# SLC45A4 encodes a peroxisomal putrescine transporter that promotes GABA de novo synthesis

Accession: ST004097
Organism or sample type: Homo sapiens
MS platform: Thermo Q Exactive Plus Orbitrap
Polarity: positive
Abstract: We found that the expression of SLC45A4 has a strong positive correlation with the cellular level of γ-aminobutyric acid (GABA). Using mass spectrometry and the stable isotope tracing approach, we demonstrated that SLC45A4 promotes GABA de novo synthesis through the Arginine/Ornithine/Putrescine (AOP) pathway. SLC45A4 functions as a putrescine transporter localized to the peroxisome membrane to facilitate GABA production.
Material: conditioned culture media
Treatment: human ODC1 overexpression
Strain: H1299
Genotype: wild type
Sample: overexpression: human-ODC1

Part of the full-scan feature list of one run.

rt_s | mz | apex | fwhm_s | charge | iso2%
359 | 446.260 | 4.6e4 | 6 | - | -
359 | 317.007 | 7.8e4 | 8 | - | -
359 | 227.139 | 5.1e4 | 8 | - | -
359 | 158.118 | 5.0e4 | 9 | - | -
359 | 227.089 | 4.3e4 | 6 | - | -
359 | 131.071 | 7.3e4 | 61 | - | -
359 | 312.165 | 5.5e4 | 7 | - | -
359 | 188.128 | 5.3e4 | 7 | - | -
360 | 116.046 | 8.2e4 | 14 | - | -
360 | 407.075 | 5.3e4 | 4 | - | -
360 | 250.057 | 4.6e4 | 7 | - | -
360 | 143.057 | 5.9e4 | 14 | - | -
360 | 297.217 | 4.8e4 | 7 | - | -
360 | 144.041 | 2.5e5 | 9 | - | -
360 | 252.144 | 1.3e5 | 14 | - | -
360 | 204.052 | 6.5e4 | 10 | - | -
360 | 103.087 | 5.1e4 | 11 | - | -
360 | 84.056 | 4.8e4 | 9 | - | -
360 | 391.101 | 4.6e4 | 3 | - | -
360 | 540.330 | 4.4e4 | 3 | - | -
361 | 111.067 | 7.1e4 | 61 | - | -
361 | 160.097 | 5.1e4 | 8 | - | -
361 | 378.964 | 5.0e4 | 5 | - | -
361 | 533.884 | 4.4e4 | 2 | - | -
361 | 197.968 | 5.4e4 | 6 | - | -
361 | 226.144 | 4.6e4 | 3 | - | -
361 | 282.191 | 4.5e4 | 6 | - | -
361 | 141.041 | 1.2e5 | 12 | - | -
361 | 538.881 | 6.4e4 | 3 | - | -
361 | 256.014 | 6.0e4 | 33 | - | -
361 | 518.317 | 5.4e4 | 9 | - | -
361 | 556.910 | 5.4e4 | 5 | - | -
361 | 123.085 | 5.2e4 | 9 | - | -
361 | 237.144 | 4.9e4 | 6 | - | -
361 | 584.357 | 4.8e4 | 5 | - | -
361 | 164.079 | 4.3e4 | 6 | - | -
362 | 253.044 | 7.8e4 | 7 | - | -
362 | 169.127 | 5.5e4 | 49 | - | -
362 | 229.987 | 5.6e4 | 5 | - | -
362 | 93.022 | 4.9e4 | 7 | - | -
